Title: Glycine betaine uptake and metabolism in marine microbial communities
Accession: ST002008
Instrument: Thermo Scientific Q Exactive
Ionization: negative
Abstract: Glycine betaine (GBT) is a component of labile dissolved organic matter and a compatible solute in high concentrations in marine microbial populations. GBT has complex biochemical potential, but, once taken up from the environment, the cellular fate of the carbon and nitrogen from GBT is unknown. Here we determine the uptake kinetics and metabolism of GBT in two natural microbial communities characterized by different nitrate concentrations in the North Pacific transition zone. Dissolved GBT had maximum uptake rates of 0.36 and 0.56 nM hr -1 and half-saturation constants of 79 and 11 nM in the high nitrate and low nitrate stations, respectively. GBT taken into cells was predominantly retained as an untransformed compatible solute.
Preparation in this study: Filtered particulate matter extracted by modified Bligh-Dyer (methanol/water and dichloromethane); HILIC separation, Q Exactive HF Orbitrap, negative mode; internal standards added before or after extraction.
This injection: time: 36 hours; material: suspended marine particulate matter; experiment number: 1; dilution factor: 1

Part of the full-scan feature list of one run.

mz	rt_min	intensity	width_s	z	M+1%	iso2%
117.018	3.58	1.4e5	12	-	-	-
154.087	3.60	1.3e5	25	-	-	-
100.039	3.62	1.8e5	8	-	-	-
82.953	3.63	6.6e5	13	-	-	-
120.056	3.65	6.2e5	12	-	-	-
131.035	3.65	6.0e5	9	-	-	-
90.009	3.65	2.3e5	9	-	-	-
84.950	3.65	2.1e5	15	-	-	-
121.040	3.65	1.4e5	9	-	-	-
193.050	3.68	1.9e5	26	-	-	-
72.008	3.68	1.9e5	6	-	-	-
122.966	3.68	1.5e5	18	-	-	-
112.998	3.68	1.5e5	39	-	-	-
60.870	3.73	5.9e5	7	-	-	-
129.055	3.73	1.9e5	17	-	-	-
186.006	3.74	2.8e5	22	-	-	-
87.019	3.76	9.0e4	13	-	-	-
60.870	3.79	6.3e5	7	-	-	-
61.027	3.79	2.8e5	17	-	-	-
227.202	3.79	1.6e5	20	-	-	-
239.140	3.82	1.7e5	23	-	-	-
65.013	3.83	6.8e5	4	-	-	-
92.024	3.83	6.4e5	4	-	-	-
87.044	3.83	4.0e5	74	-	-	-
137.035	3.83	2.6e5	28	-	-	-
228.033	3.85	2.1e5	22	-	-	-
80.011	3.87	2.2e5	29	-	-	-
206.047	3.88	8.0e4	8	-	-	-
68.013	3.91	7.6e5	4	-	-	-
186.078	3.91	7.6e5	5	-	-	-
148.051	3.91	7.5e5	5	-	-	-
111.055	3.91	7.4e5	4	-	-	-
150.066	3.91	7.3e5	8	-	-	-
82.029	3.91	7.3e5	4	-	-	-
159.067	3.91	7.0e5	5	-	-	-
110.035	3.91	6.8e5	5	-	-	-
123.055	3.91	6.8e5	6	-	-	-
105.045	3.91	6.5e5	4	-	-	-
130.040	3.91	6.4e5	4	-	-	-
147.067	3.91	6.4e5	6	-	-	-
81.045	3.91	6.3e5	4	-	-	-
122.035	3.91	6.2e5	8	-	-	-
118.040	3.91	5.7e5	4	-	-	-
171.067	3.91	5.6e5	5	-	-	-
134.035	3.91	5.5e5	4	-	-	-
124.051	3.91	5.3e5	8	-	-	-
138.066	3.91	4.8e5	5	-	-	-
95.024	3.91	4.8e5	6	-	-	-
99.019	3.91	4.7e5	5	-	-	-
173.083	3.91	4.7e5	7	-	-	-
175.062	3.91	4.4e5	16	-	-	-
177.078	3.91	4.1e5	8	-	-	-
74.024	3.91	3.3e5	6	-	-	-
100.039	3.91	2.2e5	11	-	-	-
128.034	3.91	9.2e4	10	-	-	-
96.008	3.93	1.1e5	8	-	-	-
60.967	3.94	7.8e5	7	-	-	-
60.870	3.94	5.7e5	7	-	-	-
95.979	3.94	1.2e5	19	-	-	-
92.049	3.98	1.5e5	40	-	-	-
123.055	3.99	3.9e5	4	-	-	-
228.031	3.99	2.2e5	14	-	-	-
174.078	3.99	1.1e5	15	-	-	-
129.091	4.01	1.8e5	93	-	-	-
123.901	4.01	1.4e5	7	-	-	-
141.000	4.01	1.1e5	22	-	-	-
80.011	4.04	1.6e5	16	-	-	-
61.001	4.05	6.4e5	5	-	-	-
188.939	4.05	1.9e5	15	-	-	-
87.008	4.05	1.5e5	64	-	-	-
60.870	4.07	6.6e5	7	-	-	-
311.169	4.07	2.1e5	41	-	-	-
162.078	4.07	1.9e5	14	-	-	-
103.039	4.07	1.1e5	19	-	-	-
157.012	4.07	1.0e5	10	-	-	-
325.185	4.07	9.9e4	8	-	-	-
182.996	4.08	1.6e5	9	-	-	-
239.140	4.12	1.3e5	18	-	-	-
204.089	4.13	1.8e5	7	-	-	-
154.087	4.13	1.5e5	21	-	-	-
190.073	4.13	1.3e5	13	-	-	-
99.019	4.16	4.8e5	8	-	-	-
122.035	4.16	4.1e5	11	-	-	-
66.009	4.16	3.9e5	6	-	-	-
65.997	4.16	3.9e5	7	-	-	-
97.040	4.16	2.8e5	24	-	-	-
146.072	4.16	2.3e5	11	-	-	-
111.019	4.16	2.1e5	16	-	-	-
93.008	4.16	2.0e5	6	-	-	-
96.008	4.16	1.8e5	8	-	-	-
122.024	4.16	1.2e5	10	-	-	-
118.040	4.18	6.7e5	9	-	-	-
130.040	4.18	6.6e5	7	-	-	-
159.067	4.18	6.3e5	9	-	-	-
171.067	4.18	5.9e5	7	-	-	-
157.051	4.18	5.8e5	18	-	-	-
134.035	4.18	5.4e5	10	-	-	-
114.935	4.18	5.3e5	14	-	-	-
123.055	4.18	5.3e5	8	-	-	-
186.078	4.18	5.3e5	10	-	-	-
